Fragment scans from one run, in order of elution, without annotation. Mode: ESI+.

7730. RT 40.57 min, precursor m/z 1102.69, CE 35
339.22 6%; 485.29 22%; 486.24 20%; 504.34 5%; 607.41 9%; 608.53 7%; 647.34 34%; 648.34 26%; 665.28 100%; 666.32 66%; 891.47 6%; 892.44 13%; 971.57 8%; 989.52 6%; 1043.33 7%; 1044.45 19%; 1083.74 20%; 1084.66 40%

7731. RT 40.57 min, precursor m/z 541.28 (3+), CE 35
456.23 1%; 475.12 1%; 491.54 12%; 498.06 4%; 509.86 9%; 525.86 4%; 583.15 3%; 626.33 1%; 680.36 4%; 736.81 100%; 737.44 5%

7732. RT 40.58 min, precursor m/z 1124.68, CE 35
863.58 2%; 864.59 2%; 898.54 2%; 899.67 2%; 949.67 1%; 994.60 4%; 995.71 7%; 1037.66 2%; 1038.71 4%; 1062.78 2%; 1065.66 57%; 1066.65 100%; 1067.58 1%; 1095.66 2%; 1096.78 3%; 1105.78 16%; 1106.71 23%

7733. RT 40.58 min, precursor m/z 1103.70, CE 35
339.20 16%; 485.42 11%; 486.33 30%; 487.32 20%; 608.36 13%; 647.28 12%; 648.36 33%; 649.41 18%; 665.30 60%; 666.39 100%; 667.35 87%; 893.55 17%; 894.30 9%; 972.46 13%; 1044.75 11%; 1045.68 28%; 1084.91 14%; 1085.62 60%

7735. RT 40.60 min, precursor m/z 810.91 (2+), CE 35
666.14 15%; 679.84 35%; 680.52 29%; 722.70 15%; 727.62 3%; 736.58 100%; 737.51 9%; 787.85 8%; 788.60 11%; 793.41 5%; 801.80 4%; 994.52 5%; 1065.49 8%; 1066.51 3%; 1164.58 17%; 1165.54 11%; 1221.65 6%; 1222.65 4%

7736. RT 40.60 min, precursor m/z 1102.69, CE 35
339.28 9%; 485.34 20%; 486.32 21%; 504.33 4%; 607.26 9%; 608.48 5%; 647.33 27%; 648.43 21%; 665.30 100%; 666.31 61%; 891.33 5%; 892.43 10%; 893.52 5%; 971.49 6%; 1043.42 10%; 1044.43 14%; 1083.62 18%; 1084.71 39%

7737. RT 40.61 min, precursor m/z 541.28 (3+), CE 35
482.28 2%; 483.76 1%; 491.47 14%; 497.97 3%; 509.84 8%; 525.07 1%; 525.92 7%; 583.09 3%; 626.25 2%; 680.14 7%; 736.80 100%

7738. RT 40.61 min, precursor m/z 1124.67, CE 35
863.50 2%; 864.60 2%; 898.60 1%; 899.69 1%; 949.69 1%; 994.64 4%; 995.64 7%; 1037.83 3%; 1038.65 3%; 1062.74 1%; 1065.61 52%; 1066.62 100%; 1067.65 2%; 1095.66 2%; 1096.63 4%; 1105.67 11%; 1106.63 27%

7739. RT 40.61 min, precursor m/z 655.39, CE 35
249.57 18%; 274.12 17%; 290.14 30%; 303.87 18%; 407.82 24%; 410.87 23%; 425.47 24%; 437.41 11%; 443.04 35%; 473.45 11%; 540.46 10%; 609.13 57%; 617.84 35%; 623.07 26%; 625.14 14%; 625.75 16%; 637.18 100%; 638.50 25%

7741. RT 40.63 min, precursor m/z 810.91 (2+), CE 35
666.05 27%; 680.09 86%; 680.91 13%; 722.61 19%; 728.13 6%; 736.35 100%; 737.03 75%; 788.13 37%; 789.02 8%; 793.58 6%; 801.61 9%; 994.45 6%; 1065.55 14%; 1066.44 7%; 1164.58 29%; 1165.57 20%; 1221.52 14%; 1222.64 9%

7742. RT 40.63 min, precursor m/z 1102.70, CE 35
339.01 7%; 372.26 7%; 485.35 21%; 486.30 27%; 487.26 10%; 504.36 10%; 607.37 9%; 608.37 7%; 647.34 24%; 648.31 31%; 665.32 100%; 666.40 98%; 892.38 15%; 893.34 7%; 971.30 7%; 1044.58 24%; 1083.82 15%; 1084.72 41%

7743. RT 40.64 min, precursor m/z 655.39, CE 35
281.07 6%; 365.08 5%; 376.30 7%; 397.14 8%; 443.24 58%; 536.30 20%; 557.35 6%; 579.55 4%; 609.64 10%; 611.14 4%; 622.16 20%; 637.48 100%

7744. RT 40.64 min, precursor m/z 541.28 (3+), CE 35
456.15 1%; 482.30 2%; 491.50 12%; 498.08 4%; 509.90 7%; 525.40 3%; 526.05 4%; 583.14 2%; 627.37 1%; 680.24 5%; 736.79 100%; 737.45 8%

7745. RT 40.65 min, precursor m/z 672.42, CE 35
221.09 3%; 235.17 7%; 261.05 3%; 313.43 10%; 331.33 34%; 364.81 10%; 394.54 3%; 459.37 34%; 492.53 48%; 500.22 3%; 559.41 7%; 560.63 12%; 569.77 3%; 626.22 24%; 637.19 11%; 643.30 5%; 654.19 100%; 655.21 15%

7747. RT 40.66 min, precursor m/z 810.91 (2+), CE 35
665.80 11%; 666.45 13%; 680.19 86%; 722.62 21%; 727.57 7%; 736.36 100%; 737.03 74%; 788.15 27%; 793.42 8%; 794.09 6%; 801.73 6%; 994.47 5%; 1065.48 12%; 1066.49 7%; 1164.52 29%; 1165.53 16%; 1221.56 13%; 1222.55 9%

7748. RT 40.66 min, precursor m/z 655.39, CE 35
376.64 100%; 383.37 34%; 404.29 54%; 443.57 98%; 483.52 94%; 503.07 19%; 557.32 25%; 570.49 39%; 591.34 94%; 596.61 64%; 607.33 67%; 610.99 22%; 640.10 63%

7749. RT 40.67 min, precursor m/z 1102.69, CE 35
339.19 8%; 372.24 6%; 485.43 28%; 486.32 21%; 607.15 11%; 608.36 9%; 647.23 27%; 648.44 27%; 665.27 100%; 666.24 88%; 891.54 7%; 892.44 15%; 893.51 11%; 971.48 6%; 1043.34 9%; 1044.43 20%; 1083.87 21%; 1084.65 41%

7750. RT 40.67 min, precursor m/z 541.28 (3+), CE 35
456.25 1%; 474.96 1%; 482.35 1%; 491.60 14%; 498.04 6%; 509.89 11%; 525.95 6%; 583.19 3%; 626.27 1%; 627.32 1%; 680.31 5%; 680.97 1%; 736.81 100%; 737.44 11%; 1222.61 1%

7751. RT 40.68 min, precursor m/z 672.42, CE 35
243.15 18%; 252.36 38%; 274.67 10%; 294.09 12%; 313.37 47%; 331.18 62%; 459.42 8%; 461.21 10%; 473.13 21%; 475.46 17%; 492.39 15%; 558.34 41%; 559.47 100%; 572.35 8%; 574.51 14%; 654.61 75%; 655.44 52%; 658.93 13%

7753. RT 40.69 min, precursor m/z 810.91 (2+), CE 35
665.86 5%; 666.46 4%; 680.11 53%; 722.65 12%; 727.70 6%; 736.57 100%; 737.49 9%; 788.10 14%; 788.96 4%; 792.87 4%; 793.61 7%; 801.72 3%; 1065.51 5%; 1066.62 5%; 1164.55 15%; 1165.61 10%; 1221.70 5%; 1222.69 3%

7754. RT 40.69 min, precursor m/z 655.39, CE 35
195.31 77%; 373.60 50%; 389.51 33%; 404.46 42%; 411.54 78%; 443.39 94%; 456.69 34%; 462.17 100%; 583.54 25%; 591.43 10%; 610.35 19%; 622.14 28%; 623.64 79%

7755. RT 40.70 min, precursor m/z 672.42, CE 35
221.37 12%; 250.34 29%; 267.40 32%; 271.06 19%; 313.40 34%; 331.06 61%; 347.13 10%; 388.14 26%; 455.40 11%; 475.55 43%; 521.14 19%; 558.61 100%; 567.51 16%; 574.18 25%; 583.55 9%; 628.42 14%; 644.31 18%; 654.53 42%

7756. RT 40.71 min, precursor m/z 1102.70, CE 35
339.22 6%; 485.30 17%; 486.25 16%; 504.25 5%; 607.35 10%; 608.40 7%; 647.30 31%; 648.28 15%; 665.37 100%; 666.38 40%; 745.28 4%; 834.03 5%; 891.42 5%; 892.40 13%; 1043.52 10%; 1044.52 13%; 1083.59 17%; 1084.71 27%

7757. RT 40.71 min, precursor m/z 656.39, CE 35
293.20 23%; 329.23 40%; 430.41 15%; 438.40 57%; 610.43 33%; 624.28 39%; 626.30 100%; 637.87 19%; 647.47 53%

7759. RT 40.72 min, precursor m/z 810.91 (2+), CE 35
666.08 14%; 680.15 53%; 722.62 14%; 723.49 3%; 727.98 6%; 736.57 100%; 737.47 9%; 788.18 16%; 789.02 3%; 793.59 9%; 801.63 5%; 994.47 4%; 1065.45 7%; 1066.47 3%; 1164.59 20%; 1165.65 7%; 1221.57 5%; 1222.59 5%

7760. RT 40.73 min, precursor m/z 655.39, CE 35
347.36 21%; 354.19 18%; 438.23 5%; 480.22 8%; 509.25 14%; 596.25 5%; 619.51 6%; 623.26 23%; 624.32 100%; 625.11 13%; 636.66 32%; 637.47 11%

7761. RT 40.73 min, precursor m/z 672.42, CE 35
227.40 49%; 309.21 61%; 313.64 33%; 344.63 100%; 366.18 34%; 375.14 18%; 402.05 37%; 423.18 20%; 449.10 19%; 455.60 20%; 459.02 17%; 461.31 21%; 568.43 56%; 585.95 73%; 593.89 45%; 644.22 28%; 655.43 18%

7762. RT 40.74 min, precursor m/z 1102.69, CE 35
339.30 8%; 391.32 6%; 485.38 21%; 486.36 24%; 504.29 8%; 607.43 8%; 608.48 7%; 647.40 27%; 648.32 23%; 665.30 100%; 666.31 88%; 892.51 11%; 893.48 9%; 971.56 10%; 1043.46 12%; 1044.42 21%; 1083.77 15%; 1084.63 44%

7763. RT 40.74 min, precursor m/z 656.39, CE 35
218.87 100%; 276.31 34%; 347.95 27%; 428.44 13%; 438.35 23%; 443.19 40%; 444.39 16%; 450.39 20%; 602.65 32%; 610.62 27%; 619.19 10%; 624.85 28%; 634.41 15%; 635.82 53%; 639.46 55%

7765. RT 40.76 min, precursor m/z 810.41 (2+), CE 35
666.14 13%; 679.78 27%; 680.53 21%; 722.66 12%; 727.77 3%; 736.60 100%; 737.44 11%; 788.19 13%; 789.05 3%; 792.85 3%; 793.51 6%; 994.58 4%; 1065.42 6%; 1164.57 13%; 1165.57 10%; 1166.57 3%; 1221.57 7%; 1222.56 4%

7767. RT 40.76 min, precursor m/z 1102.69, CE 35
339.23 6%; 485.34 23%; 486.28 13%; 504.39 5%; 607.27 12%; 647.21 30%; 648.35 13%; 665.31 100%; 666.28 44%; 891.44 6%; 892.40 11%; 893.35 4%; 970.49 6%; 971.50 6%; 1043.37 12%; 1044.39 12%; 1083.62 24%; 1084.59 25%

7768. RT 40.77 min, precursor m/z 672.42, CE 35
195.24 20%; 331.31 68%; 415.26 50%; 462.12 29%; 467.12 21%; 509.00 24%; 537.61 22%; 557.47 29%; 559.63 53%; 566.23 32%; 588.57 21%; 593.71 31%; 609.44 35%; 640.91 16%; 654.31 92%; 655.44 100%; 659.76 19%; 662.64 39%

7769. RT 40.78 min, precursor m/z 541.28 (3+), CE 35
489.14 1%; 491.61 12%; 498.01 3%; 509.76 9%; 525.86 6%; 582.97 2%; 626.49 2%; 680.33 4%; 736.80 100%; 809.60 1%

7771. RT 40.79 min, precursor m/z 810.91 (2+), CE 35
665.85 10%; 666.67 8%; 680.13 53%; 680.98 7%; 722.38 8%; 723.15 9%; 727.51 4%; 736.60 100%; 737.54 12%; 788.19 17%; 793.78 8%; 994.57 6%; 1065.50 9%; 1066.43 5%; 1164.56 17%; 1165.56 10%; 1221.65 8%; 1222.63 5%

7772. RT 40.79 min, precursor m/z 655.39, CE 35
246.91 23%; 251.42 31%; 303.17 54%; 336.48 26%; 394.03 27%; 399.17 25%; 413.18 28%; 417.49 28%; 475.82 99%; 481.59 49%; 540.79 23%; 557.33 24%; 578.53 25%; 597.24 41%; 609.33 26%; 623.52 30%; 625.16 100%; 638.46 23%

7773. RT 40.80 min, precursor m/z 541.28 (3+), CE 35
454.08 1%; 456.38 2%; 482.28 4%; 489.34 1%; 491.69 14%; 497.72 4%; 498.39 2%; 509.81 11%; 525.24 3%; 525.90 7%; 583.02 3%; 626.22 1%; 680.32 7%; 728.36 2%; 736.33 32%; 736.96 100%; 808.36 1%; 1222.65 1%

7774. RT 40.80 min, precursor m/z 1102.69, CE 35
339.22 8%; 485.42 29%; 486.31 20%; 504.35 6%; 607.29 8%; 608.37 7%; 647.34 28%; 648.40 32%; 665.30 100%; 666.33 95%; 891.77 8%; 892.43 13%; 893.40 7%; 971.48 12%; 1043.63 12%; 1044.53 22%; 1083.80 16%; 1084.63 49%

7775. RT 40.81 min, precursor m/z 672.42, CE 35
329.57 100%; 331.18 68%; 459.45 49%; 460.25 58%; 461.43 35%; 466.00 16%; 478.25 13%; 492.74 17%; 521.10 7%; 523.20 18%; 558.26 8%; 559.36 17%; 594.32 42%; 625.83 23%; 640.84 74%; 654.70 53%; 658.53 27%; 659.92 57%

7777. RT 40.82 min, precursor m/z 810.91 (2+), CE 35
666.13 13%; 679.85 32%; 680.53 28%; 722.34 7%; 723.07 7%; 727.59 5%; 736.60 100%; 737.43 10%; 787.88 12%; 788.57 13%; 793.04 4%; 793.67 7%; 801.72 5%; 1065.49 8%; 1164.58 18%; 1165.53 9%; 1221.50 6%; 1222.63 5%

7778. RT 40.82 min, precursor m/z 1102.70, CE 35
339.23 6%; 485.25 17%; 486.33 18%; 487.30 4%; 607.25 7%; 608.31 7%; 647.33 17%; 648.39 16%; 665.28 60%; 666.41 100%; 835.37 5%; 892.42 5%; 893.43 13%; 971.42 7%; 989.43 5%; 1044.33 30%; 1074.67 5%; 1084.57 46%

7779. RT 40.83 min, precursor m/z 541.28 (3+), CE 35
404.83 1%; 453.73 1%; 491.58 10%; 497.99 4%; 509.90 8%; 525.89 4%; 583.24 1%; 626.35 1%; 680.25 4%; 736.87 100%

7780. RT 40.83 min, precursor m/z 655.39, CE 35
269.55 10%; 357.56 9%; 359.25 9%; 373.32 42%; 391.57 31%; 401.20 9%; 410.39 10%; 443.51 8%; 497.01 30%; 539.55 15%; 541.46 25%; 557.42 12%; 563.45 41%; 579.54 30%; 598.89 10%; 625.16 85%; 636.77 100%; 637.79 27%

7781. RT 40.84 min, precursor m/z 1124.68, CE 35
863.47 3%; 864.62 2%; 898.59 2%; 899.59 1%; 948.61 1%; 994.68 7%; 995.72 6%; 1037.70 3%; 1038.67 4%; 1061.70 1%; 1062.77 1%; 1065.67 100%; 1066.65 89%; 1095.63 3%; 1096.69 3%; 1105.68 23%; 1106.64 22%

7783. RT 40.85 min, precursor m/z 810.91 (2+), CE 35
666.02 26%; 679.88 56%; 680.53 36%; 722.38 11%; 723.09 14%; 727.70 14%; 736.31 100%; 737.03 98%; 788.10 35%; 788.99 9%; 793.31 9%; 794.16 8%; 994.53 7%; 1065.53 13%; 1164.56 37%; 1165.57 16%; 1221.58 13%; 1222.60 10%

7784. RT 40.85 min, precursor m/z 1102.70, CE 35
339.23 7%; 485.35 23%; 486.30 16%; 504.34 5%; 607.29 8%; 608.35 7%; 647.31 32%; 648.37 18%; 665.28 100%; 666.24 50%; 834.33 5%; 891.45 6%; 892.40 11%; 970.43 5%; 1043.35 14%; 1044.48 14%; 1083.60 17%; 1084.70 35%

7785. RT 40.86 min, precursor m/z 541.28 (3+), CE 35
456.27 1%; 474.94 1%; 482.14 2%; 484.26 1%; 491.47 13%; 498.18 4%; 509.85 9%; 525.89 6%; 582.73 1%; 583.44 2%; 626.42 2%; 680.21 6%; 736.74 100%; 737.55 6%; 808.57 2%; 1222.64 1%

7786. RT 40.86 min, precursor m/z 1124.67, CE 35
863.60 2%; 864.58 2%; 898.68 2%; 899.67 1%; 949.67 1%; 994.56 7%; 995.61 7%; 1037.62 3%; 1038.67 4%; 1061.72 1%; 1062.62 2%; 1065.67 86%; 1066.67 100%; 1067.71 2%; 1095.66 3%; 1096.77 3%; 1105.76 23%; 1106.72 27%

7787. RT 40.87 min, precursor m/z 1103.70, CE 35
485.46 11%; 486.36 29%; 487.36 22%; 488.35 7%; 609.36 9%; 647.21 13%; 648.41 26%; 649.37 25%; 665.25 39%; 666.30 100%; 667.28 99%; 835.40 10%; 875.37 8%; 893.50 20%; 972.48 8%; 990.44 8%; 1045.39 28%; 1085.60 79%

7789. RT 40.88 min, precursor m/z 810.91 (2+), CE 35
308.34 6%; 666.05 23%; 680.06 86%; 680.97 14%; 722.62 24%; 727.75 6%; 736.30 95%; 736.99 100%; 788.03 21%; 788.71 10%; 793.25 13%; 794.07 6%; 801.63 8%; 1065.62 12%; 1164.58 28%; 1165.58 20%; 1221.54 15%; 1222.55 8%

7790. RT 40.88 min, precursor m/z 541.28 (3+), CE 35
456.31 2%; 474.87 2%; 482.06 2%; 491.51 12%; 498.01 3%; 509.77 9%; 525.88 4%; 582.90 3%; 627.35 1%; 679.81 3%; 680.51 5%; 736.76 100%; 737.45 9%; 1221.68 2%

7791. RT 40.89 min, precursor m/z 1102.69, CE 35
339.18 6%; 485.33 22%; 486.38 18%; 504.36 4%; 607.37 9%; 608.36 8%; 647.29 25%; 648.44 14%; 665.30 100%; 666.39 48%; 891.38 5%; 892.43 11%; 971.54 6%; 989.48 4%; 1043.41 8%; 1044.42 14%; 1083.57 17%; 1084.59 34%

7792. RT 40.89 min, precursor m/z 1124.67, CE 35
863.50 2%; 864.64 2%; 899.65 1%; 994.62 5%; 995.57 7%; 1037.65 2%; 1038.58 3%; 1061.72 1%; 1062.73 2%; 1065.65 59%; 1066.63 100%; 1067.64 2%; 1095.59 2%; 1096.62 4%; 1105.66 13%; 1106.64 27%

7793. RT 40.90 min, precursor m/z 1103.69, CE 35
339.31 11%; 485.38 21%; 486.33 24%; 487.28 14%; 608.43 17%; 647.56 14%; 648.39 25%; 649.41 22%; 665.29 55%; 666.33 100%; 667.33 83%; 892.55 11%; 893.51 11%; 972.47 9%; 1044.60 13%; 1045.57 28%; 1085.26 35%; 1085.89 26%

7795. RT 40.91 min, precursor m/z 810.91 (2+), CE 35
666.14 13%; 679.84 31%; 680.50 22%; 722.47 8%; 723.08 6%; 727.75 5%; 736.58 100%; 737.49 9%; 787.94 9%; 788.69 9%; 793.28 7%; 994.43 5%; 1065.45 8%; 1066.46 4%; 1164.53 20%; 1165.58 9%; 1221.56 7%; 1222.61 4%

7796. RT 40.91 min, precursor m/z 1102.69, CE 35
339.24 10%; 485.34 26%; 486.30 25%; 504.36 6%; 607.30 9%; 608.46 6%; 647.25 34%; 648.35 25%; 665.28 100%; 666.29 79%; 892.34 16%; 893.51 6%; 971.50 7%; 989.40 6%; 1043.61 14%; 1044.47 19%; 1083.55 17%; 1084.60 50%

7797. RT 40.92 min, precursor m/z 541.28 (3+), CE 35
456.12 1%; 482.25 1%; 491.53 15%; 498.14 4%; 509.97 9%; 525.84 7%; 529.67 1%; 583.08 2%; 680.12 5%; 736.73 100%; 737.46 7%

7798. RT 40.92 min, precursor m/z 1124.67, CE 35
863.42 1%; 864.60 2%; 899.68 2%; 949.70 1%; 994.64 3%; 995.67 5%; 1037.65 1%; 1038.69 4%; 1062.90 1%; 1065.73 37%; 1066.68 100%; 1067.89 1%; 1096.71 5%; 1105.85 8%; 1106.74 26%

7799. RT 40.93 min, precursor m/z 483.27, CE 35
195.08 12%; 256.37 8%; 283.24 23%; 298.23 15%; 305.01 8%; 310.05 46%; 311.30 11%; 332.23 27%; 333.01 6%; 335.11 28%; 371.27 19%; 407.34 13%; 416.15 5%; 421.39 7%; 448.45 8%; 452.30 7%; 465.28 100%; 466.20 56%

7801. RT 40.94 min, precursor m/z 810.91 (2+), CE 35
665.82 12%; 666.42 14%; 680.04 76%; 680.95 6%; 722.66 22%; 727.78 8%; 736.29 100%; 737.02 95%; 788.14 21%; 793.29 11%; 801.62 7%; 994.38 8%; 1065.48 12%; 1066.61 7%; 1164.54 31%; 1165.63 13%; 1221.58 13%; 1222.67 8%

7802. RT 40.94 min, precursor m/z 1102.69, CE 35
339.25 6%; 485.35 18%; 486.28 16%; 487.27 5%; 514.32 5%; 607.35 12%; 647.31 34%; 648.28 12%; 665.31 100%; 666.28 47%; 745.09 6%; 891.42 6%; 892.38 10%; 970.49 5%; 1043.46 15%; 1044.48 10%; 1083.70 18%; 1084.62 28%

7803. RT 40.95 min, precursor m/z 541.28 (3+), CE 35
456.23 1%; 482.39 1%; 484.22 1%; 491.56 13%; 498.10 4%; 509.92 9%; 525.40 2%; 526.04 5%; 582.56 2%; 583.26 1%; 626.35 1%; 679.95 2%; 680.62 1%; 736.84 100%

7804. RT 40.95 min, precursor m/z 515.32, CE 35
183.99 6%; 230.94 6%; 266.28 11%; 321.24 4%; 361.04 10%; 371.14 22%; 405.18 8%; 437.84 3%; 446.24 12%; 449.48 20%; 461.63 5%; 471.32 16%; 472.05 13%; 479.05 3%; 488.36 16%; 497.17 100%; 497.99 4%

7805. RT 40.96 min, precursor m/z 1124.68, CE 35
863.50 2%; 864.56 2%; 882.40 1%; 898.72 2%; 899.73 1%; 994.80 6%; 995.76 6%; 1037.67 3%; 1038.73 3%; 1062.75 2%; 1065.68 76%; 1066.65 100%; 1067.56 2%; 1095.64 2%; 1096.70 4%; 1105.64 17%; 1106.65 26%

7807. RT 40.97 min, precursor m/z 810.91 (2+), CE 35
666.04 10%; 679.80 29%; 680.47 24%; 722.42 9%; 723.14 6%; 727.67 4%; 736.59 100%; 737.57 7%; 788.14 16%; 793.49 10%; 801.78 4%; 994.47 4%; 1065.45 8%; 1066.52 4%; 1164.56 15%; 1165.59 9%; 1221.54 6%; 1222.58 3%

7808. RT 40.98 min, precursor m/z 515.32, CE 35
177.33 5%; 201.49 5%; 291.35 10%; 353.26 73%; 365.36 38%; 367.22 7%; 388.29 17%; 423.35 28%; 433.24 60%; 454.92 6%; 459.33 45%; 469.80 14%; 470.72 7%; 479.10 8%; 497.35 100%; 498.34 6%; 500.21 28%

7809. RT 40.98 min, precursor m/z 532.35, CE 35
197.10 8%; 243.27 8%; 255.26 10%; 261.24 29%; 299.08 10%; 315.16 7%; 353.20 100%; 369.66 8%; 387.76 4%; 400.22 12%; 405.26 36%; 423.14 17%; 460.58 15%; 471.78 4%; 479.60 7%; 497.07 60%; 514.10 11%; 515.11 17%

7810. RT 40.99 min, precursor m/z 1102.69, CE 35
339.21 9%; 485.36 26%; 486.33 28%; 504.27 8%; 607.35 8%; 608.39 11%; 647.27 31%; 648.31 29%; 665.27 100%; 666.35 91%; 891.39 7%; 892.44 11%; 893.45 8%; 971.53 6%; 1043.46 10%; 1044.38 21%; 1083.68 17%; 1084.54 42%

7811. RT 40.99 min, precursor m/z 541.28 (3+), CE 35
456.17 1%; 474.95 1%; 482.31 1%; 491.69 12%; 498.01 3%; 509.33 1%; 510.07 8%; 525.91 7%; 582.51 2%; 583.48 2%; 627.35 1%; 680.18 2%; 680.86 1%; 736.97 100%; 1165.76 1%

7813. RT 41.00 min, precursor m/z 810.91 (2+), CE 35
665.89 8%; 666.59 5%; 680.11 53%; 681.18 4%; 722.57 9%; 727.93 6%; 736.57 100%; 737.47 8%; 788.05 17%; 793.00 3%; 793.70 5%; 801.68 5%; 994.56 3%; 1065.46 8%; 1164.54 19%; 1165.61 8%; 1221.64 5%; 1222.58 3%

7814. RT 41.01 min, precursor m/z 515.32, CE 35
205.17 20%; 261.37 48%; 303.40 75%; 325.05 15%; 353.57 46%; 369.28 39%; 371.06 16%; 395.32 7%; 402.43 14%; 405.44 49%; 437.37 39%; 443.33 17%; 456.52 16%; 474.24 29%; 487.40 23%; 497.33 100%

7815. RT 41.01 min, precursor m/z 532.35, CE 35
187.29 11%; 243.10 8%; 277.22 3%; 292.09 6%; 332.28 2%; 353.19 46%; 369.20 100%; 401.24 16%; 405.23 30%; 423.24 45%; 458.34 22%; 466.33 9%; 486.13 6%; 496.90 13%; 509.50 7%; 514.74 72%

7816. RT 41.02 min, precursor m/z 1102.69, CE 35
339.28 7%; 485.42 23%; 486.42 19%; 514.36 7%; 607.36 7%; 647.38 35%; 648.41 24%; 665.28 100%; 666.38 87%; 891.44 7%; 892.36 12%; 893.34 10%; 971.66 6%; 989.43 5%; 1043.41 7%; 1044.52 20%; 1083.60 18%; 1084.60 33%

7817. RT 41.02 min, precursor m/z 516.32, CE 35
174.10 61%; 214.91 18%; 256.59 100%; 272.38 43%; 298.19 19%; 306.96 31%; 320.29 18%; 336.20 93%; 342.47 64%; 354.52 93%; 395.44 56%; 402.72 16%; 424.19 57%; 425.47 19%; 438.33 59%; 462.32 22%; 480.68 36%; 498.24 67%

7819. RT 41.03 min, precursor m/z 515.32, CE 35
233.17 10%; 267.44 29%; 279.38 17%; 335.58 16%; 371.45 22%; 434.39 22%; 443.38 53%; 479.49 41%; 497.44 100%

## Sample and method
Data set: Comparison of leaf metabolites among spinach varieties 2
